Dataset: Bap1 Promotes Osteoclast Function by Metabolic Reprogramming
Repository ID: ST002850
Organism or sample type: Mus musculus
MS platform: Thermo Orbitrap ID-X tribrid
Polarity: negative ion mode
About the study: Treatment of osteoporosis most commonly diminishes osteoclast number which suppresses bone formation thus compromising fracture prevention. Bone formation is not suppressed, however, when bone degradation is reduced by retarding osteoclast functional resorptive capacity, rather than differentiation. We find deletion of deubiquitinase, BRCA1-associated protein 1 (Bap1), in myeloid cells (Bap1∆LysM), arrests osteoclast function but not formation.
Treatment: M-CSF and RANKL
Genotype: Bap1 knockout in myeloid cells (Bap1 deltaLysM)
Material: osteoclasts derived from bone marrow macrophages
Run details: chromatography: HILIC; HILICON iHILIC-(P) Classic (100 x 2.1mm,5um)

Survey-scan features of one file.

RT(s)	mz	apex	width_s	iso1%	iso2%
390	99.028	1.6e3	9	-	-
390	187.061	1.6e3	20	-	-
391	171.041	3.2e4	7	-	-
391	280.050	2.2e4	7	-	-
391	189.052	1.6e4	7	-	-
391	96.977	1.0e4	9	-	-
391	215.046	5.7e3	7	-	-
391	173.093	2.8e3	5	-	-
393	312.026	3.3e4	7	-	-
393	421.007	1.4e4	6	-	-
393	122.907	1.1e4	9	-	-
393	346.056	6.7e3	6	-	-
393	140.917	4.3e3	9	-	-
393	610.062	3.7e3	11	-	-
393	304.527	3.5e3	9	-	-
393	182.997	2.8e3	11	-	-
393	250.093	2.7e3	7	-	-
395	307.115	2.3e4	11	-	-
395	507.976	7.1e3	7	-	-
395	507.982	5.9e3	7	-	-
395	280.036	5.6e3	11	-	-
395	194.940	4.9e3	9	-	-
395	421.003	4.6e3	13	-	-
397	216.928	1.8e4	15	-	-
397	405.093	1.1e4	7	-	-
397	412.884	1.1e4	13	-	-
397	334.880	8.5e3	16	-	-
397	314.904	7.9e3	9	-	-
397	96.977	7.1e3	9	-	-
397	225.099	6.8e3	11	-	-
397	198.918	6.5e3	15	-	-
397	96.974	4.9e3	18	-	-
397	308.057	3.3e3	18	-	-
397	292.935	2.9e3	11	-	-
397	96.947	2.6e3	11	-	-
397	134.943	2.5e3	15	-	-
397	475.992	2.5e3	7	-	-
397	496.859	1.7e3	9	-	-
397	194.965	1.3e3	9	-	-
399	488.880	1.4e4	9	-	-
399	586.856	7.1e3	9	-	-
399	132.946	6.1e3	13	-	-
399	314.906	6.0e3	15	-	-
399	510.862	5.5e3	11	-	-
399	608.839	5.0e3	9	-	-
399	176.940	3.9e3	9	-	-
399	414.843	3.8e3	11	-	-
399	644.911	3.0e3	7	-	-
399	439.088	2.7e3	11	-	-
399	398.886	2.4e3	9	-	-
399	96.964	2.0e3	7	-	-
399	96.999	1.9e3	13	-	-
399	73.231	1.7e3	9	-	-
399	96.993	1.6e3	13	-	-
399	97.256	1.6e3	13	-	-
399	96.911	1.4e3	11	-	-
399	96.945	1.4e3	13	-	-
399	96.684	1.4e3	11	-	-
400	512.826	1.5e4	15	-	-
400	174.947	1.4e4	18	-	-
400	610.802	1.4e4	15	-	-
400	488.874	1.1e4	11	-	-
400	294.927	9.1e3	13	-	-
400	412.880	9.0e3	13	-	-
400	156.946	8.4e3	44	-	-
400	382.552	7.6e3	7	-	-
400	382.548	7.3e3	11	-	-
400	96.963	5.8e3	13	-	-
400	233.078	4.9e3	11	-	-
400	178.940	4.6e3	9	-	-
400	510.856	3.9e3	13	-	-
400	140.976	3.7e3	13	-	-
400	496.866	2.6e3	11	-	-
400	96.940	2.3e3	13	-	-
400	243.028	2.2e3	7	-	-
400	398.028	2.0e3	11	-	-
400	272.934	2.0e3	15	-	-
400	160.929	1.9e3	7	-	-
400	73.231	1.4e3	9	-	-
400	131.082	1.3e3	11	-	-
402	610.793	9.6e3	13	-	-
402	512.819	9.6e3	15	-	-
402	194.952	8.0e3	11	-	-
402	334.879	6.9e3	16	-	-
402	429.060	6.3e3	13	-	-
402	197.895	3.9e3	16	-	-
402	142.975	1.6e3	13	-	-
402	178.884	1.4e3	15	-	-
404	429.057	1.1e4	9	-	-
404	118.951	8.8e3	18	-	-
404	180.952	5.6e3	24	-	-
404	414.848	5.2e3	15	-	-
404	165.019	3.4e3	13	-	-
404	704.044	3.2e3	7	-	-
404	273.038	3.1e3	11	-	-
404	563.069	2.1e3	7	-	-
404	135.971	1.7e3	7	-	-
404	404.052	1.5e3	18	-	-
406	302.533	3.8e4	9	-	-
406	163.025	2.2e4	9	-	-
